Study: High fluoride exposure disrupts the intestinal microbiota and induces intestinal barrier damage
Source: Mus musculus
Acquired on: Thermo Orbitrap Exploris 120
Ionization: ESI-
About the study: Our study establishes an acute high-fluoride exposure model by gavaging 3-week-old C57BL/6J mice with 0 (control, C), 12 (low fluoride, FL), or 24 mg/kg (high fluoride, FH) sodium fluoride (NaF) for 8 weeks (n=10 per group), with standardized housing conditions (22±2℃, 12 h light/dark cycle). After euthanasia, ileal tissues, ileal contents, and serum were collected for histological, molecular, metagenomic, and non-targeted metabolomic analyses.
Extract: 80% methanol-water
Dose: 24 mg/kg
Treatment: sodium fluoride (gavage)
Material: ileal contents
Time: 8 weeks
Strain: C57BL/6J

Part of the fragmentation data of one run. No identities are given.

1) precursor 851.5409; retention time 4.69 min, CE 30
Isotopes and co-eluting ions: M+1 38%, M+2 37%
# mz|Intensity
120.0248|0.051
258.3232|0.045
405.2638|1.000
406.2661|0.252
407.2784|0.462
408.2827|0.083
443.2415|0.260
445.2559|0.257
498.2821|0.067
547.2625|0.041

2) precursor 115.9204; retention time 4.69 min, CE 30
# mz|Intensity
73.0293|0.007
99.9257|0.048
115.9204|1.000

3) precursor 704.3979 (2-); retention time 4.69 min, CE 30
# mz|Intensity
295.6086|0.042
296.6160|1.000
297.1178|0.188
297.6161|0.062

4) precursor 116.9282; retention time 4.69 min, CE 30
# mz|Intensity
73.0295|0.006
99.9255|0.013
116.9283|1.000

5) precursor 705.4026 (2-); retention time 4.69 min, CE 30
# mz|Intensity
296.6161|1.000
297.1177|0.351
297.6160|0.169

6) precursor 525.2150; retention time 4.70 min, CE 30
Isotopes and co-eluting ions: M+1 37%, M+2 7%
# mz|Intensity
78.9589|0.090
96.9599|0.064
116.9283|1.000
117.9285|0.292
152.9956|0.554
153.9989|0.105
155.0001|0.045
437.2676|0.038
438.2693|0.231
439.2724|0.080

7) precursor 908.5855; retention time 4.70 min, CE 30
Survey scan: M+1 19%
# mz|Intensity
296.1090|0.040
297.1178|0.558
498.2880|0.714
499.2911|1.000
500.2897|0.669
501.2887|0.114
502.2892|0.045

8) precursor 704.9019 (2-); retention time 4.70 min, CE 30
# mz|Intensity
296.6161|1.000
297.1178|0.310
297.6160|0.078

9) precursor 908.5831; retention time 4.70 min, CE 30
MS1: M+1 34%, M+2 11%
# mz|Intensity
296.1103|0.041
297.1177|0.533
498.2881|0.724
499.2912|1.000
500.2897|0.658
501.2881|0.118
502.2876|0.041
862.4744|0.030

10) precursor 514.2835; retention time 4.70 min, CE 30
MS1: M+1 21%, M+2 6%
# mz|Intensity
122.9754|0.008
514.2823|1.000

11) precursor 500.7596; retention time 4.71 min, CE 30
# mz|Intensity
297.1174|1.000

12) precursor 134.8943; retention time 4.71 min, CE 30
# mz|Intensity
117.9184|0.006
134.8943|1.000

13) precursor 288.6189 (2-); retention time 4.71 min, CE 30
# mz|Intensity
96.9599|0.034
288.6186|1.000
480.2785|0.024
481.2806|0.008

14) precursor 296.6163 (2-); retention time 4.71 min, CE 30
# mz|Intensity
96.9599|0.029
296.6160|1.000
496.2729|0.028
497.2771|0.009

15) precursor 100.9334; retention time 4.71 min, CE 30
# mz|Intensity
73.0294|0.006
100.9333|1.000

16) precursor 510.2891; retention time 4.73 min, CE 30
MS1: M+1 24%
# mz|Intensity
80.9653|0.008
96.9600|0.008
152.9958|0.009
283.2647|0.009
305.1248|0.017
306.1221|0.012
464.3155|0.005
510.2881|1.000

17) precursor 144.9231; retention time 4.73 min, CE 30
# mz|Intensity
100.9333|1.000

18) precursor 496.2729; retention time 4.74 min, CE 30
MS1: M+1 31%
# mz|Intensity
496.0822|0.007
496.1197|0.006
496.2722|1.000
496.4642|0.008

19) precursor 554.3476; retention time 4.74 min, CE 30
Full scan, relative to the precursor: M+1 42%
# mz|Intensity
147.0448|0.006
164.0713|0.076
404.2787|0.006
508.3431|0.006
509.1992|0.009
554.3401|1.000

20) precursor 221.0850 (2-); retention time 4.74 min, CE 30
# mz|Intensity
96.9599|0.476
221.0848|1.000
345.2093|0.283
346.2137|0.047

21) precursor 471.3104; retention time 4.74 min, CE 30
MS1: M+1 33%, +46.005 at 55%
# mz|Intensity
427.3239|0.013
471.3104|1.000

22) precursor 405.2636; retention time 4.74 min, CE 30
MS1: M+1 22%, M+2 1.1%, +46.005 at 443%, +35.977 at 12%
# mz|Intensity
405.1226|0.006
405.1507|0.007
405.2625|1.000
405.3751|0.006
405.4039|0.008

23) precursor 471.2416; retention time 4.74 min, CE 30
# mz|Intensity
427.3246|0.050
471.2384|1.000

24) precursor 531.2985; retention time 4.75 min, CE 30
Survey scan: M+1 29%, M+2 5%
# mz|Intensity
59.0301|0.006
59.0342|0.043
531.2974|1.000

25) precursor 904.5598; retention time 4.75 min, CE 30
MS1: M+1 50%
# mz|Intensity
496.2724|0.121
497.1616|0.043
497.2728|0.032
498.2882|1.000
499.1582|0.038
499.2904|0.084

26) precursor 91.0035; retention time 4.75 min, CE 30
# mz|Intensity
44.9981|1.000

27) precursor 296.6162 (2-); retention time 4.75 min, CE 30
# mz|Intensity
96.9599|0.357
134.8948|0.051
296.6163|0.697
298.1169|1.000
298.6163|0.055
496.2708|0.096
497.2755|0.267
498.2734|0.072

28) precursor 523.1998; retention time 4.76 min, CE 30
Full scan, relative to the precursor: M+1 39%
# mz|Intensity
78.9591|0.112
80.9652|0.032
87.0086|0.068
96.9600|0.195
114.9340|0.066
116.9283|0.854
152.9956|1.000
171.0065|0.044
437.2668|0.453
477.3196|0.040

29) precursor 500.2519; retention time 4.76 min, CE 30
# mz|Intensity
297.1179|1.000

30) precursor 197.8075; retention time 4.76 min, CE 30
# mz|Intensity
160.8417|0.255
162.8388|0.665
197.8076|1.000

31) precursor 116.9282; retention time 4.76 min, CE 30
# mz|Intensity
73.0293|0.007
99.9256|0.015
116.9283|1.000

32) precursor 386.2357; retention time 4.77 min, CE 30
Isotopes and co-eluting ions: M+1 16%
# mz|Intensity
386.2360|1.000

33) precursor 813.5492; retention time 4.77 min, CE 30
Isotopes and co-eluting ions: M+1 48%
# mz|Intensity
405.2637|0.174
406.2670|0.227
407.2777|1.000
408.2820|0.168
409.2853|0.043
425.2898|0.082

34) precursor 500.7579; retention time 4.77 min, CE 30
# mz|Intensity
297.1180|1.000
298.1177|0.068

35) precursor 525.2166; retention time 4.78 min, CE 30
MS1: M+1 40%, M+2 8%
# mz|Intensity
78.9589|0.130
96.9600|0.094
116.9283|0.227
152.9955|1.000
153.9991|0.050
171.0062|0.042
437.2664|0.289
438.2696|0.185

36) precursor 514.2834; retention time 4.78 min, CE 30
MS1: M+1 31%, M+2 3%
# mz|Intensity
513.2827|0.015
514.0797|0.006
514.2823|1.000
514.4434|0.006
514.4836|0.007

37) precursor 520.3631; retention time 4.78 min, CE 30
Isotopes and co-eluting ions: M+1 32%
# mz|Intensity
130.0870|0.097
520.3625|1.000

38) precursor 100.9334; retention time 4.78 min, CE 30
# mz|Intensity
73.0293|0.009
100.9333|1.000

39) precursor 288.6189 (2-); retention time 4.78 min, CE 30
# mz|Intensity
96.9599|0.028
288.6186|1.000
480.2776|0.027
481.2827|0.008

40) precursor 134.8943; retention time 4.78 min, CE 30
# mz|Intensity
134.8674|0.029
134.8943|1.000
134.9153|0.005
134.9215|0.007

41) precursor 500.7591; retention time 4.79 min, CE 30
# mz|Intensity
297.1177|1.000

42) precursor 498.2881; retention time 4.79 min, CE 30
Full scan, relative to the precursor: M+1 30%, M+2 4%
# mz|Intensity
55.3664|0.042
498.2874|1.000

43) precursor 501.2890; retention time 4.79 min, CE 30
# mz|Intensity
297.1179|0.175
298.1171|0.019
439.2736|0.008
453.2964|0.006
457.2914|0.018
463.3034|0.020
501.2911|1.000

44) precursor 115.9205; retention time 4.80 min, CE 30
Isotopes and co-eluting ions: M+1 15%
# mz|Intensity
73.0294|0.006
99.9256|0.065
115.9205|1.000

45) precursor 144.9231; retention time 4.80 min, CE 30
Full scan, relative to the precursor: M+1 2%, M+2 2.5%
# mz|Intensity
100.9334|1.000

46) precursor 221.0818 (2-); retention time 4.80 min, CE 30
# mz|Intensity
69.0345|0.134
71.0501|0.307
96.9599|0.442
121.0292|0.087
134.0371|0.076
149.0966|0.079
177.0918|0.096
221.0845|1.000
345.2092|0.281
346.2130|0.055

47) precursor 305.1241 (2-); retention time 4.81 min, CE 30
# mz|Intensity
96.9598|0.023
259.0390|0.007
305.1237|1.000
513.2886|0.024
514.2921|0.007

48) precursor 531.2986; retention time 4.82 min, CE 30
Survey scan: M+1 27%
# mz|Intensity
59.0301|0.006
59.0342|0.043
531.2974|1.000

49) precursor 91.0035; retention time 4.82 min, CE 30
# mz|Intensity
44.9981|1.000

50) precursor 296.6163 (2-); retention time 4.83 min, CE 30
# mz|Intensity
96.9599|0.026
296.6160|1.000
496.2729|0.026
497.2765|0.008

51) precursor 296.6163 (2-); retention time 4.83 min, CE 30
# mz|Intensity
96.9600|0.275
296.6164|0.691
298.1170|1.000
496.2740|0.115
497.2768|0.239
498.2763|0.076

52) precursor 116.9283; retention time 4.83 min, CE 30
# mz|Intensity
73.0293|0.007
99.9257|0.014
116.9283|1.000

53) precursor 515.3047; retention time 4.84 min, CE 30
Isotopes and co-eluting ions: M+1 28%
# mz|Intensity
453.2991|0.021
471.3109|0.024
515.2974|1.000

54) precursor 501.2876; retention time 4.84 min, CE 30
# mz|Intensity
297.1179|1.000
298.1163|0.137
305.1219|0.062
427.2833|0.061
439.2824|0.790
453.2638|0.117
457.2942|0.066

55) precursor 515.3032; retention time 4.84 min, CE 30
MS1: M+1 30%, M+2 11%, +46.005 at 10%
# mz|Intensity
453.2999|0.021
471.3102|0.020
515.2971|1.000

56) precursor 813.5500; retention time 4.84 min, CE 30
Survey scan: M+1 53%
# mz|Intensity
405.2630|1.000
406.2667|0.151
407.2773|0.191

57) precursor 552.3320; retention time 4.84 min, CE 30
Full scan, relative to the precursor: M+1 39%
# mz|Intensity
124.0071|0.035
147.0446|0.055
164.0713|0.577
165.0748|0.140
404.2791|0.088
405.2834|0.117
445.1988|0.034
461.1820|0.060
507.1895|0.059
552.3319|1.000

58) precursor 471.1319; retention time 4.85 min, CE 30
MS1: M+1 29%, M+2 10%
# mz|Intensity
100.9334|0.115
116.9283|1.000
126.9491|0.133
154.9439|0.136
170.9388|0.114
184.9543|0.159
198.9336|0.130
256.9392|0.069
409.1316|0.068
471.1321|0.107

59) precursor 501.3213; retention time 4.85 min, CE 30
# mz|Intensity
297.1181|0.095
298.1170|0.015
305.1238|0.017
439.2813|0.072
453.2611|0.011
457.2943|0.006
501.3148|1.000

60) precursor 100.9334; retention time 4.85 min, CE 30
# mz|Intensity
73.0294|0.006
100.9333|1.000

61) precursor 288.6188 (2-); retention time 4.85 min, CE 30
# mz|Intensity
96.9599|0.029
288.6186|1.000
480.2771|0.026
481.2824|0.009

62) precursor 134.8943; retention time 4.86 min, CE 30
# mz|Intensity
134.8659|0.027
134.8943|1.000
134.9216|0.008

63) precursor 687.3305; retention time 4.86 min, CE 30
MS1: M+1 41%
# mz|Intensity
76.3716|0.044
296.6158|0.011
687.3292|1.000

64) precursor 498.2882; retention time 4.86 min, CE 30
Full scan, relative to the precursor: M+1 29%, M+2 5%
# mz|Intensity
55.3664|0.042
498.2876|1.000

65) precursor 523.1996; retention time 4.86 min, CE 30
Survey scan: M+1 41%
# mz|Intensity
78.9589|0.034
96.9600|0.047
116.9283|1.000
152.9955|0.246
437.2661|0.116

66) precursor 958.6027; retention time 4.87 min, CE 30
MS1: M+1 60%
# mz|Intensity
552.3313|1.000
553.3354|0.068

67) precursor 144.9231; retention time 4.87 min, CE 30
# mz|Intensity
100.9334|1.000

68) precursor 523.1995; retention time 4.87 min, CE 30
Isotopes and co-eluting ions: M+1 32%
# mz|Intensity
78.9589|0.118
116.9283|0.223
117.9284|0.079
152.9954|1.000
171.0060|0.043
437.2662|0.537

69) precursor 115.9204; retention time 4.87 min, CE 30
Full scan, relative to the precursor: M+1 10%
# mz|Intensity
98.0246|0.006
99.9256|0.059
115.9204|1.000

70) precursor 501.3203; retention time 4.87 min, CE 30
# mz|Intensity
297.1180|0.239
298.1171|0.060
305.1234|0.012
439.2780|0.039
453.2622|0.012
457.2908|0.012
465.3214|0.020
501.3158|1.000

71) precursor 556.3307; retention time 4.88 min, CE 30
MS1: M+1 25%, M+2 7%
# mz|Intensity
124.0070|0.008
464.1922|0.008
498.2880|0.010
510.1944|0.017
511.1947|0.006
556.3281|1.000

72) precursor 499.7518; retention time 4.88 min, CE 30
# mz|Intensity
297.1178|1.000

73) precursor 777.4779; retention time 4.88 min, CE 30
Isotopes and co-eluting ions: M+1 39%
# mz|Intensity
85.0292|0.046
113.0241|0.051
297.1176|0.033
371.2062|1.000
372.2101|0.055

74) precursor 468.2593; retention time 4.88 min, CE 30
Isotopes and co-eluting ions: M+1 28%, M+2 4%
# mz|Intensity
61.9882|1.000

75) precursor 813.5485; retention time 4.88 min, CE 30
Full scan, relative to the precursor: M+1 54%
# mz|Intensity
407.2777|1.000
408.2813|0.168
409.2847|0.042

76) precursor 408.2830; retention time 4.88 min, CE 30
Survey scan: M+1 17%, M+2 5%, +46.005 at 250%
# mz|Intensity
407.2793|0.052
408.1392|0.007
408.1683|0.006
408.2812|1.000
408.3920|0.005
408.4249|0.007

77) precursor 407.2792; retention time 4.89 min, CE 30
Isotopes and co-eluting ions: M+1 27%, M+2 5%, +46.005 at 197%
# mz|Intensity
407.1353|0.007
407.1646|0.006
407.2774|1.000
407.3909|0.006
407.4189|0.008

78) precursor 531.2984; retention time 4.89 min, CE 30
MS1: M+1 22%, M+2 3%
# mz|Intensity
59.0342|0.042
531.2975|1.000

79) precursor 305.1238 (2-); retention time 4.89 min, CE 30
# mz|Intensity
96.9598|0.030
120.0739|0.006
227.3046|0.007
305.1239|1.000
513.2855|0.018
514.2936|0.007

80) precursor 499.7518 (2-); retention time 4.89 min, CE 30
# mz|Intensity
296.6161|1.000
297.1179|0.290
297.6164|0.044
501.3037|0.206

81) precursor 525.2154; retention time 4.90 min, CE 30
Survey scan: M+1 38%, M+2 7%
# mz|Intensity
78.9589|0.071
96.9601|0.055
116.9282|1.000
152.9955|0.544
437.2664|0.180
438.2693|0.099

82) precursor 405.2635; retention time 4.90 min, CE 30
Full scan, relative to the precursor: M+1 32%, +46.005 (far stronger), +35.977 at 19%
# mz|Intensity
387.2528|0.007
405.2629|1.000

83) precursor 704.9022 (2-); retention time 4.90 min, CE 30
# mz|Intensity
295.6084|0.036
296.6160|1.000
297.1178|0.231
297.6163|0.031

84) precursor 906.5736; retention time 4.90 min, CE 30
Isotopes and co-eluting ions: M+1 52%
# mz|Intensity
497.2636|0.034
498.2878|1.000
499.2881|0.077

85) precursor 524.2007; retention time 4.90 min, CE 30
# mz|Intensity
78.9589|0.130
116.9282|0.269
152.9954|1.000
171.0061|0.042
437.2661|0.500

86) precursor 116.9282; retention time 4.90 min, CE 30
# mz|Intensity
99.9256|0.015
116.9283|1.000

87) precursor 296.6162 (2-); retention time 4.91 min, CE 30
# mz|Intensity
96.9599|0.032
296.6160|1.000
496.2723|0.029
497.2752|0.006

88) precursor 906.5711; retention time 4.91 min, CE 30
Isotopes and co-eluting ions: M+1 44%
# mz|Intensity
497.2633|0.040
498.2880|1.000
499.2915|0.085

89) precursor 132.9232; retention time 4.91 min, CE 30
# mz|Intensity
100.9334|0.222
115.9204|1.000
116.9204|0.036
132.9231|0.418

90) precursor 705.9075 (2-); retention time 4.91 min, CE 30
# mz|Intensity
296.6161|1.000
297.1177|0.628
297.6161|0.273
298.1170|0.057

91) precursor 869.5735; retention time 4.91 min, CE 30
# mz|Intensity
417.2996|0.076
461.2890|1.000
462.2927|0.059

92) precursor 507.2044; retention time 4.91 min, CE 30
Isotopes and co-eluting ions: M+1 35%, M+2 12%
# mz|Intensity
100.9333|0.087
101.9339|0.060
102.9318|0.049
116.9284|0.124
117.9286|0.074
281.2480|0.185
305.1240|1.000
473.1872|0.327
490.1969|0.064
491.1971|0.974

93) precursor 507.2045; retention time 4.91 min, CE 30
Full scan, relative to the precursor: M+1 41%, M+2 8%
# mz|Intensity
100.9333|0.132
101.9335|0.095
116.9283|0.201
117.9284|0.108
281.2478|0.202
305.1237|1.000
472.1854|0.133
473.1862|0.300
490.1962|0.435
491.1971|0.963

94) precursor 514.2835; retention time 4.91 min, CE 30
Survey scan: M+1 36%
# mz|Intensity
57.1436|0.040
514.2829|1.000

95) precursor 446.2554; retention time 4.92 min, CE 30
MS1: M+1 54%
# mz|Intensity
103.0075|0.050
120.0121|0.065
380.0694|0.047
393.4328|0.059
405.0714|0.054
407.2754|0.107
408.2824|1.000
410.2894|0.063

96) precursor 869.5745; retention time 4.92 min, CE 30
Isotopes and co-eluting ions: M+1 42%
# mz|Intensity
417.2998|0.094
418.3031|0.043
461.2893|1.000
462.2928|0.631
463.3018|0.100

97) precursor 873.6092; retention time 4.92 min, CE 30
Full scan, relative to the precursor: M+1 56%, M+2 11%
# mz|Intensity
465.3194|1.000
466.3236|0.059

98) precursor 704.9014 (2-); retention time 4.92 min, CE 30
# mz|Intensity
296.6162|1.000
297.1178|0.670
297.6162|0.304
298.1166|0.060

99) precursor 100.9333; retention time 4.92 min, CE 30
# mz|Intensity
99.9257|0.008
100.9333|1.000

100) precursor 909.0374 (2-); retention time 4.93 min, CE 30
# mz|Intensity
295.6083|0.055
296.6161|1.000
297.1180|0.190
499.3005|0.101
500.3024|0.133
501.3224|0.216

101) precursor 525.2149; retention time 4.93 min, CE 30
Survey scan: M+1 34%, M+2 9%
# mz|Intensity
96.9599|0.165
116.9283|1.000
117.9284|0.532
118.9255|0.319
119.0349|0.049
152.9955|0.173
153.9987|0.050
154.9993|0.057
439.2718|0.077
491.2044|0.172

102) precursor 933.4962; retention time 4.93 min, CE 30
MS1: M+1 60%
# mz|Intensity
116.9282|1.000
152.9955|0.375
407.2797|0.116
437.2657|0.648
438.2691|0.207
465.3215|0.078
466.3184|0.078
524.3009|0.542
525.2544|0.521
525.3267|0.113

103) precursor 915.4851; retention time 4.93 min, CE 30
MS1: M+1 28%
# mz|Intensity
407.2771|0.034
471.1837|0.054
489.1943|0.130
505.3118|0.055
506.3174|0.082
507.2047|1.000
507.3303|0.281
508.2071|0.068
869.4813|0.081

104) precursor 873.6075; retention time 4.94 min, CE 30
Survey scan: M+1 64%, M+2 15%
# mz|Intensity
465.3193|1.000
466.3233|0.055

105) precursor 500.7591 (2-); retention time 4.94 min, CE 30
# mz|Intensity
296.6159|1.000
297.1176|0.296
297.6161|0.117

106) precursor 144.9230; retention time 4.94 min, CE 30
# mz|Intensity
100.9334|1.000

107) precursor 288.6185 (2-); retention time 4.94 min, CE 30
# mz|Intensity
96.9600|0.029
288.6187|1.000
480.2784|0.028
481.2826|0.007

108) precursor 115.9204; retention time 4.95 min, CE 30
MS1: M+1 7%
# mz|Intensity
99.9256|0.041
115.9204|1.000

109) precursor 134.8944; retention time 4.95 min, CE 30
# mz|Intensity
117.9177|0.008
134.8943|1.000

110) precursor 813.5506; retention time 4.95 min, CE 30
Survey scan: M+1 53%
# mz|Intensity
405.2631|1.000
406.2671|0.048
407.2787|0.874
408.2822|0.045

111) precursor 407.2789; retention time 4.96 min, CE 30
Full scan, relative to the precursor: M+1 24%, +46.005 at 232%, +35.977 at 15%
# mz|Intensity
407.1367|0.006
407.2784|1.000
407.3920|0.006
407.4202|0.008

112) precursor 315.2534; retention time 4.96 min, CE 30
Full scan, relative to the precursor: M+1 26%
# mz|Intensity
116.9284|0.006
315.2531|1.000

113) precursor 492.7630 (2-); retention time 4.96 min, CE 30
# mz|Intensity
288.6188|0.702
289.1204|0.164
296.6161|1.000
297.1176|0.279
474.2016|0.040

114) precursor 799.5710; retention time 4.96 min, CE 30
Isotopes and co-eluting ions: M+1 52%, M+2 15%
# mz|Intensity
392.2874|0.033
407.2787|0.776
408.2820|1.000
409.2851|0.386

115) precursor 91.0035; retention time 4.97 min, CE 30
# mz|Intensity
44.9981|1.000

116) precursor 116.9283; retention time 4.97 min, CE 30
# mz|Intensity
73.0292|0.006
99.9256|0.015
116.9282|1.000

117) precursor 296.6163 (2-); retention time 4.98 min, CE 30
# mz|Intensity
96.9600|0.029
296.6159|1.000
496.2728|0.028
497.2759|0.009

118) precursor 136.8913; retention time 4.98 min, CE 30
# mz|Intensity
92.9044|0.007
93.0344|0.015
136.8914|1.000
